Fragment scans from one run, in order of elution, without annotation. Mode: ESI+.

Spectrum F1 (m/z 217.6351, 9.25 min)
strong (>30%): 197.1201 206.1279 149.0134
medium (5-30%): 131.0023 167.0225 109.1013 95.0854 121.1526 81.0663 83.0856 197.0942 123.1176 146.1247 137.1315
weak (<5%): 169.0315 111.0799 132.0065 215.1300 105.0690 119.0019 207.1323 121.1003 123.0811 109.0757 150.0196 133.0077 160.0982 149.9424 216.1074 134.9955 107.0866

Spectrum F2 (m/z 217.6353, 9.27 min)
strong (>30%): 206.1249 197.1222 131.0023 149.0148 167.0254
medium (5-30%): 83.0863 119.0015 95.0855 123.1158 199.1220 109.1022 107.0856 81.0671 119.0883 112.0306 133.1026 162.1419
weak (<5%): 81.0497 137.1346 153.1311 82.0700 207.1312 93.0670 118.0872 79.0553 205.9079 159.1223 133.0056 172.0284 197.0781 113.0934 135.1149 98.9702 121.0501 207.0136 113.9777

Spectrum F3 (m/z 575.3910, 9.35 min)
strong (>30%): 575.3954 573.3800 184.0749
medium (5-30%): 573.4536 555.4435 559.3997 334.2462 572.3448 222.1308 572.3683 352.2508 399.2783 572.4651 558.4494 572.4123 399.2679 556.4420 557.3779 558.3935 461.3345
weak (<5%): 263.1993 192.1043 374.2610 399.7694 153.0582 124.0069 277.2169 189.1271 278.2095 137.0991 361.3148 459.3500 215.1763 341.3034 335.2627 357.2769

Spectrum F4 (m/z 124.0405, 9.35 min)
strong (>30%): 124.0401
weak (<5%): 80.0474

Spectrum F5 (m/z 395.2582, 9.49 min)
strong (>30%): 395.2585
medium (5-30%): 289.2555 381.3019 393.3041 95.0826 187.1519 161.1391 79.0545
weak (<5%): 171.1178 271.2442 199.1528 149.0955 173.1350 131.0890 290.2646 358.3002 329.2970 91.0547 119.0893 177.1698 387.2579 191.1785 377.3073 359.3008 359.2522 382.3005 151.1486 226.1465 324.3340 145.1016 315.2511 348.3127 393.2458 82.0798 118.0839 121.1013

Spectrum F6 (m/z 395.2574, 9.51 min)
strong (>30%): 395.2567
medium (5-30%): 289.2552 381.3033 353.2672 119.0873 271.2438
weak (<5%): 163.1518 354.2746 393.3022 377.3087 359.2928 363.2992 393.2309 145.1044 215.1391 375.2875 81.0697 163.1159 165.1322 289.0860 161.0972 95.0861 159.1132 335.3088 379.3238 346.1116 154.9807 161.1328 257.1817 318.2589 377.2687 151.1485 154.0846 348.3053 248.2370 165.1698

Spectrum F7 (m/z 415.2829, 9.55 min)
strong (>30%): 415.2829 413.3250
medium (5-30%): 413.2717 148.0664 95.0878 133.1021 252.2673 313.2070 117.0729 305.2524 150.0596
weak (<5%): 331.2209 119.0881 399.3303 234.1908 152.0600 279.2331 122.1078 395.2844 97.0657 132.0873 264.2397 113.0947 161.0883 165.1638 188.0772 265.2538 412.7939 277.1463 112.1186 182.1315 220.0720 229.0526 254.0746 287.1801 130.0504

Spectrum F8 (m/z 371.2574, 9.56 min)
strong (>30%): 371.2578 350.2601
medium (5-30%): 350.7637 331.2193 351.2650 112.0290 313.2105
weak (<5%): 311.2964 263.2394 295.1958 231.1470 223.0513 350.7275 131.0029 313.2785 97.1013 167.0241 212.1352 355.2658 175.1537 359.2687 95.0877 314.2064 109.1013 369.2368 112.9921 285.1796 332.2209 369.3765

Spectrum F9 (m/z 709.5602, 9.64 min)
strong (>30%): 353.2689 379.2843
medium (5-30%): 354.2708 380.2884 377.2669
weak (<5%): 363.2682 363.7713 381.2893

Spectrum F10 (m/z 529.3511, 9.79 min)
strong (>30%): 529.3499
medium (5-30%): 527.3431 527.4099
weak (<5%): 491.3683 197.0819 493.3929 362.3062 191.1831 290.1932 163.1515 211.2409 219.1073 277.2223 263.1996 469.3229 526.3692 342.3137 229.1570 378.2749 526.4081 191.1363 511.3998 135.1163 526.3138 99.0806 184.1156 149.1046 301.2638 233.0813 376.7793 123.1159 189.1648 253.1950 353.2283 255.1391 329.6886

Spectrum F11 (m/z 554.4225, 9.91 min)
strong (>30%): 376.2770 376.7786
medium (5-30%): 554.4211 339.2242 244.1526 377.2772 340.2247 321.2119 357.2328 207.1333
weak (<5%): 149.0138 223.0496 131.0017 339.2912 395.2483 112.0280 413.2588 378.2805 552.4100 322.2135 376.2159 121.1023 519.4031 377.8026 396.7874

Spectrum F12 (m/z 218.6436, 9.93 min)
strong (>30%): 207.1340
medium (5-30%): 131.0021 121.1018 83.0850 149.0087 217.1010 198.1313 84.1003 167.0213 123.0605 94.0740 84.0403 84.9598 200.0759 216.1407 190.1099 95.0848
weak (<5%): 165.0938 93.0628 110.1056 207.2181

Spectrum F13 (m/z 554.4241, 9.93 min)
strong (>30%): 376.2773 376.7774
medium (5-30%): 339.2237 554.4210 244.1541 377.2793 321.2126 340.2256
weak (<5%): 339.2918 207.1333 357.2338 223.0508 149.0161 131.0041 377.7835 112.0296 535.4069 121.1029 221.1582 378.2713

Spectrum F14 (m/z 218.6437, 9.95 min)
strong (>30%): 207.1359 217.1073 149.0149 131.0021
medium (5-30%): 123.1173 101.9151 121.1012 167.0276 208.1383 165.1696 125.1388 180.1873 136.0861 136.0445 167.1506 112.9916 173.0704 105.0708 133.1008 153.0071 206.9774 131.0827 100.9880 138.0759 208.8709
weak (<5%): 208.2422

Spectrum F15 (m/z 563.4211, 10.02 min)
strong (>30%): 385.2610 561.4125 560.4025 545.4210 265.2514
medium (5-30%): 386.2535 413.2241 385.7628 414.2263 543.3951 357.3003 527.4085 339.2907 184.0774 104.1086 530.4308 547.4229 434.3416 125.0907 386.7654 355.2002 347.3042 383.7604 95.0857 161.1371 261.1856 354.1941 411.2171 149.0965 123.1171 387.7536 546.3755 277.2199 561.3369 109.0987 167.1348

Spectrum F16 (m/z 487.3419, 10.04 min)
strong (>30%): 485.3614 487.3413
medium (5-30%): 484.3799 132.0993 341.3007
weak (<5%): 471.3382 86.0964 109.1062 133.1010 147.1184 183.0454 189.1236 471.3703 219.1076 147.0837 119.0852 231.2184 484.3375 169.0946 263.1580 342.3054 353.2741 129.0701 449.3810 191.0226 467.3632 453.3759 469.3230 484.4407 150.1300 305.2183 405.3344 473.3018 485.4543 297.1860 314.2784

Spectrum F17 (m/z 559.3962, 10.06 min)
strong (>30%): 557.3828 559.3943
medium (5-30%): 557.4653 385.2636
weak (<5%): 541.3833 557.3072 378.2750 515.3719 377.2838 147.1206 218.1605 485.4114 545.4161 279.2418 556.4672 245.0357 189.1277 173.1384 277.2255 315.2361 335.2388 413.2198 543.3911 377.7758 149.0969 359.3210

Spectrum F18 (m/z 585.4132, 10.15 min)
strong (>30%): 585.4157
medium (5-30%): 583.4011 582.3885 583.4634 569.4156 567.3968
weak (<5%): 233.1154 370.1412 427.3516 263.1586 167.0708 219.0976 269.1989 571.4326 454.3015 565.4000 216.1857 243.2831 278.2229 219.1415 547.3372 259.2064 262.1536 279.2383 317.2606 207.0972 318.2232 161.1328 429.3839 437.4041 194.0185 351.2730 357.2520 397.3772 189.1280 201.1697

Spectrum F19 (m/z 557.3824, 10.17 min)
strong (>30%): 557.3810
medium (5-30%): 555.3666
weak (<5%): 555.4455 426.3381 521.3970 247.1362 316.1938 425.3375 307.1940 305.2531 554.2658 425.3045 539.3632 119.0899 335.2614 503.4180 219.1036 537.3615 538.4351 541.3911 167.1058 546.3584 197.1334 555.2352 519.4089 175.1198 215.1820 405.3013 360.2211 548.8644 123.1181 555.4915 246.2034 267.1965 554.4244 175.1487

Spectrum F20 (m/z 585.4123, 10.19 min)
strong (>30%): 585.4119
medium (5-30%): 583.4004 582.3786
weak (<5%): 583.4701 279.2338 548.4258 126.0612 566.3762 567.3964 205.1623 133.1028 151.1166 263.1619 107.0855 180.0817 504.3730 570.4120 120.1074 307.2720 427.3510 186.0866 235.1664 353.2856 569.4163 118.0860 317.2159 475.3642 565.4443 126.0213 547.4354 551.3834 553.3615 307.1936 397.3745 267.1855 223.1492

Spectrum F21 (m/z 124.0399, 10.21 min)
strong (>30%): 124.0398
weak (<5%): 116.8983

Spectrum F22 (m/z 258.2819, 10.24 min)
strong (>30%): 258.2818
medium (5-30%): 89.0586 201.1917 163.1574 81.0695 90.0626 159.1411 225.1781 233.1950 173.1343 85.0627 205.1744 219.1984 186.0793
weak (<5%): 145.1259 154.1274 220.1213 85.1016 153.1248

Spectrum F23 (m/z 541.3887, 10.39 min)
strong (>30%): 541.3875
medium (5-30%): 539.3729
weak (<5%): 189.1268 290.1862 318.2177 262.1595 316.1993 523.3929 538.2958 538.4279 538.3853 397.3925 282.2793 538.5839 163.0782 163.1133 142.0295 525.3972 229.1558 503.4263 521.3712 289.1807 300.2906 136.0613 168.0609 191.1080 303.2375 133.0883 425.3314 413.3134 184.0762 217.1337 211.1157 121.1029 249.1844 260.1418

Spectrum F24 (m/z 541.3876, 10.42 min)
strong (>30%): 541.3869 539.3730
medium (5-30%): 503.4028
weak (<5%): 316.2043 538.3680 318.2207 262.1535 142.0267 356.0763 372.0994 522.4158 219.1343 413.3196 520.4119 380.2759 257.2466 397.3723 104.1104 239.2467 282.2809 290.1870 302.2284 189.1200 179.1088 498.2910 241.1657 319.2549 135.1221 183.1173 259.1353 273.1872 278.1311 347.2666 458.3851 163.0745 283.2912

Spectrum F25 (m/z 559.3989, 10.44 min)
strong (>30%): 559.3990 557.3831
medium (5-30%): 556.3740 557.4561
weak (<5%): 541.3875 542.3915 197.0804 544.4055 539.3864 521.4150 303.2390 543.4141 557.2698 147.1207 155.1122 505.4225

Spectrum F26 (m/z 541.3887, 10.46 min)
strong (>30%): 541.3907 539.3751
medium (5-30%): 538.3835 265.2533 318.2227 300.2865 413.3268 319.2248 398.3646 521.3755 223.0629 301.0630 142.0298
weak (<5%): 262.1557 521.4301 371.0954 285.0171 355.0750 372.1012 147.0804 133.1051 209.0263 226.0492 245.1540 503.4108 538.4217 81.0696 300.0662 159.1146 278.2149 347.3014 373.1021 303.0510 132.1020 273.1891 356.0746

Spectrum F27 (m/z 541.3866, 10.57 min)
strong (>30%): 541.3887 539.3729
medium (5-30%): 538.3652 318.2217
weak (<5%): 503.4184 357.0733 504.4161 301.0582 319.2361 521.4200 263.1619 506.4184 301.2952 539.2913 265.2235 525.3917 262.1512 285.0107 316.2038 373.0994 523.3881 300.2927 356.0716 273.1903 223.1749 261.1902 163.0747 125.0948 145.1073 249.1881 107.0836 131.0892 379.2885 293.2500 538.4153 443.3575

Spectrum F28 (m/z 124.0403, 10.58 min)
strong (>30%): 124.0398 124.0863
medium (5-30%): 123.0548
weak (<5%): 123.0930 123.1127

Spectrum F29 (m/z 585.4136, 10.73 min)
strong (>30%): 585.4143
medium (5-30%): 583.4015
weak (<5%): 140.0713 567.3953 547.4399 582.4732 262.1562 189.1299 582.4154 566.3851 569.4220 279.2362 179.1464 529.3999 205.0861 167.1118 355.2628 207.1058 246.2389 282.2438 291.1990 389.2697 319.2277 543.3885 261.2312 397.3715 198.8234 245.1421 370.2911 315.2118 423.3246 95.0867 232.1869 270.2324 565.7302 121.0989

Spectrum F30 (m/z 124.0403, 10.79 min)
strong (>30%): 124.0402
weak (<5%): 79.0356

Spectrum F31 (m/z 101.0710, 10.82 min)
strong (>30%): 101.0711
medium (5-30%): 98.0063

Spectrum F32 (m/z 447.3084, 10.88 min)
strong (>30%): 447.3114
medium (5-30%): 445.3329 427.3539 428.3531 165.0943 445.3717 95.0854 183.0416 427.3235 444.3111 205.1218
weak (<5%): 315.2316 135.0813 201.1688 277.2280 426.7671 103.0500 347.2978 146.0842 155.0094 307.1867 254.1587 445.2281 99.0684 149.0984 192.1920 109.1000 147.0540 195.1038 382.7650 121.1010 133.9317 197.1105 297.2255 384.3032 263.2034

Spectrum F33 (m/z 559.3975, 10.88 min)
strong (>30%): 559.3961 557.3802
medium (5-30%): 557.4534 427.3363 539.3865 279.2755 556.3896 121.1028 545.4150 291.2377
weak (<5%): 137.1372 194.1406 149.0973 189.1666 277.1422 307.1906 539.4579 217.2138 191.1025 135.0818 243.1653 541.3838 542.8190 416.3857 521.4250 131.0893 97.1061 203.2095 225.0468 382.0820 422.3383 290.1630 307.2790 489.3202 309.2045 245.8091

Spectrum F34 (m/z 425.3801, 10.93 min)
strong (>30%): 407.3706 149.1360 95.0849 135.1205 109.1022 408.3742 93.0696 215.1826 97.1000 394.2175 261.2366 423.3267 175.1488 311.8105 355.3283 162.0779 81.0654 164.1506 299.2580 123.1171 147.1182 255.2189 311.2800 405.3320 417.8190 163.1494 107.0855 121.1038 260.1285 381.3020 91.0563 273.2542
medium (5-30%): 229.1949 335.3201 143.0693 150.1339

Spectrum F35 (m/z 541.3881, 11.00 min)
strong (>30%): 541.3873 539.3691
medium (5-30%): 538.5824 290.1883 191.1081 262.1608
weak (<5%): 260.1427 538.4359 318.2213 234.1237 526.3890 119.0862 223.1755 330.2635 319.2188 497.3448 520.3981 525.3800 322.1537 538.3596 505.3820 258.1042 302.2180 214.1617 219.9050 233.1895 300.2860 538.2761 539.6102 280.2481 416.7437 504.4111 135.0722 99.0822 206.0412 284.3005

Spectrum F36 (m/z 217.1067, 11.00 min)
strong (>30%): 217.1048
medium (5-30%): 119.0874 141.0649 189.1175
weak (<5%): 201.1605

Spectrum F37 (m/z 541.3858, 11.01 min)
strong (>30%): 541.3868
medium (5-30%): 539.3713
weak (<5%): 503.4196 538.3594 439.3558 290.1887 538.4032 523.3792 505.4264 203.1454 300.2922 191.1043 277.2226 522.4273 205.1175 521.4137 179.1466 262.1481 525.3914 538.4349 283.2845 284.2932 261.1420 123.0825 145.1061 260.1358 475.3803 395.2952 503.4609 119.0868 268.1847 526.3798 223.1824 485.3814 121.0646 302.2181

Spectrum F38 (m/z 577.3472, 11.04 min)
strong (>30%): 577.3499
medium (5-30%): 575.4669 557.4600 279.2327 575.3925 558.4639 574.4686 574.4268 559.4694 539.4431 86.0969 442.3677 545.4186
weak (<5%): 123.1170 574.3878 181.1284 575.3146 499.3619 191.1842 95.0859 460.3492 249.1744 527.4153 560.4662 529.4160 462.3584 375.3416 540.4511 177.1280 352.2597 445.3425 447.3440 343.8900 115.0808 277.2166 426.3240

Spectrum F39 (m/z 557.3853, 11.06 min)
strong (>30%): 557.3812 555.3763
medium (5-30%): 197.0841 539.3887 123.1165 555.4380 109.0995 83.0832 293.2514 375.3381 537.4194 161.1019
weak (<5%): 345.2859 427.3337 183.1161 147.1215 359.2981 520.4169 159.1169 205.0968 377.3424 473.3031 95.0869 389.3439 165.0990 523.4473 319.2675 554.3876 233.1176 265.2244 193.1050 317.2162 150.1439 163.1520 175.1492 187.1495

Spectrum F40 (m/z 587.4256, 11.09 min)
strong (>30%): 585.4141 587.4282 299.1411
medium (5-30%): 585.4896 300.1443 301.1566 584.4063 191.1048 584.4719
weak (<5%): 235.1343 135.1169 170.1103 207.1367 144.0843 97.1044 223.1341 551.4604 95.0858 309.2534 117.0723 449.3645 141.1025 584.2505 217.1918 220.8206 286.1296 521.4501 567.4078

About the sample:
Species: Mus musculus
Acquired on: maXis
Genotype: Cd8a knockout
Strain: C57Bl/6
Antibiotics: none
Method: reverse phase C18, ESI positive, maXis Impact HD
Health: NASH, HCC, CD8KO
Treatment: high-fat diet
Extract: ethanol-water (9:1)
Time: 11 months
Material: feces
Project: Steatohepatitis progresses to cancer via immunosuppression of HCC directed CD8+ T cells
